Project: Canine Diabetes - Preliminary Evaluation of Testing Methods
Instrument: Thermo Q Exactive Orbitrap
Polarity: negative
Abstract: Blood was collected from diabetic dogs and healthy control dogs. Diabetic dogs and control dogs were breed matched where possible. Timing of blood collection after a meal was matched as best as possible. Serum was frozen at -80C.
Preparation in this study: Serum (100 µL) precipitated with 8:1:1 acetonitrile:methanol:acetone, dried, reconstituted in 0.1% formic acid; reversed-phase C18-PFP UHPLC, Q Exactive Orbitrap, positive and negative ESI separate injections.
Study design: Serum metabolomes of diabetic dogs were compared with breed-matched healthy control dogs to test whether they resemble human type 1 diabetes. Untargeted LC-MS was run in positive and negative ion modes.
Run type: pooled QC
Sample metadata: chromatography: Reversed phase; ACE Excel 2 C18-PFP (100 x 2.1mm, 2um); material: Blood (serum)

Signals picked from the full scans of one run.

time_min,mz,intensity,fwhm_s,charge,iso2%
12.41,90.9332,6.9e4,2,-,-
12.42,287.2227,4.3e4,2,1,-
12.42,309.1706,1.9e5,2,1,-
12.42,277.1805,6.5e4,2,1,-
12.46,91.0262,4.8e4,49,-,-
12.48,368.9763,3.9e4,9,-,-
12.48,271.1914,6.5e4,2,1,-
12.51,315.2538,4.9e4,2,1,-
12.52,93.0073,1.2e5,131,-,-
12.53,420.2506,3.2e4,2,-,-
12.60,88.9877,1.7e5,6,-,-
12.60,88.0036,8.0e4,11,-,-
12.61,307.1162,6.6e4,2,-,-
12.61,195.1389,4.8e4,2,-,-
12.63,180.8996,1.1e5,115,-,-
12.63,258.9155,7.7e4,143,-,-
12.63,90.9332,7.6e4,10,-,-
12.63,136.9096,5.1e4,105,-,-
12.63,125.8998,5.0e4,4,-,-
12.63,188.9331,4.9e4,137,-,-
12.63,144.9430,3.4e4,83,-,-
12.63,138.0673,3.2e4,9,-,-
12.64,300.0669,5.4e4,3,1,-
12.64,271.0641,3.4e4,3,-,-
12.64,290.0381,3.3e4,3,-,-
12.66,286.0512,4.4e4,3,-,-
12.66,276.0224,3.1e4,2,-,-
12.66,257.0485,5.1e4,2,1,-
12.67,215.1649,3.3e4,2,-,-
12.68,379.1736,3.8e4,2,-,-
12.69,99.0198,3.2e4,2,-,-
12.72,239.1287,9.0e4,3,1,-
12.74,368.9762,1.6e5,7,1,-
12.75,346.9743,2.9e4,7,-,-
12.76,351.1341,7.1e4,2,1,29
12.76,429.1508,4.7e4,2,1,-
12.76,193.1593,3.2e4,2,-,-
12.77,393.1007,1.1e5,2,1,-
12.77,329.1522,1.1e5,2,1,31
12.77,441.1063,4.7e4,2,1,38
12.77,422.1041,3.6e4,2,1,-
12.77,423.1335,3.3e4,2,-,-
12.78,383.2415,5.7e4,2,-,-
12.78,351.2305,2.9e4,2,-,-
12.78,112.9986,1.2e5,6,-,-
12.78,120.9076,4.4e4,48,-,-
12.78,213.8798,4.1e4,60,-,-
12.80,396.0002,3.4e4,3,-,-
12.80,90.0094,5.0e4,1,-,-
12.80,104.0251,4.6e4,2,-,-
12.80,183.1388,3.6e4,2,-,-
12.82,165.8944,1.7e5,83,-,-
12.82,172.0629,3.1e4,13,-,-
12.84,335.0510,3.6e4,2,-,-
12.85,205.8395,2.9e4,48,-,-
12.87,100.9265,2.9e4,6,-,-
12.88,177.9031,3.0e4,38,-,-
12.89,249.1495,5.4e4,2,-,-
12.89,214.0508,4.0e4,3,-,-
12.91,102.9487,5.9e4,147,-,-
12.91,161.9028,3.1e4,35,-,-
12.91,229.1808,3.3e4,3,-,-
12.91,135.0313,3.0e4,4,-,-
12.93,116.9614,3.6e4,13,-,-
12.93,249.1130,1.2e5,2,1,-
12.94,130.9360,4.0e4,78,-,-
12.94,263.1650,8.8e4,3,1,-
12.95,144.9425,3.7e4,5,-,-
12.95,351.2304,9.8e4,2,1,37
12.95,118.9236,1.1e5,54,-,-
12.95,285.2070,6.2e4,2,-,-
12.95,415.1789,3.6e4,2,-,-
12.95,451.2289,3.6e4,2,-,-
12.98,164.8971,6.0e4,66,-,-
12.99,295.1548,1.9e5,3,1,-
13.01,121.9046,1.1e5,84,-,-
13.01,90.9800,4.4e4,28,-,-
13.01,243.1962,3.4e4,2,-,-
13.02,112.9986,1.2e5,43,-,-
13.04,171.9317,3.4e4,74,-,-
13.06,89.0240,8.6e4,87,-,-
13.07,116.8968,3.2e4,2,-,-
13.08,88.9876,1.6e5,11,-,-
13.10,313.2383,6.7e4,2,1,-
13.11,359.1974,5.2e4,2,-,-
13.11,117.9199,3.0e4,2,-,-
13.12,90.0094,5.8e4,2,-,-
13.12,98.0356,3.1e4,10,-,-
13.14,361.1631,5.2e4,3,1,-
13.14,174.9260,6.6e4,95,-,-
13.15,297.1527,1.0e5,22,-,-
13.15,179.9026,3.0e4,38,-,-
13.17,90.9332,8.2e4,30,-,-
13.18,224.0927,1.9e5,2,1,-
13.19,90.9331,8.7e4,95,-,-
13.19,266.1031,6.5e4,2,-,-
13.21,229.9370,2.9e4,40,-,-
13.24,277.1806,1.6e5,2,1,-
13.24,377.1058,3.9e4,2,-,-
13.24,844.5606,2.9e4,4,-,-
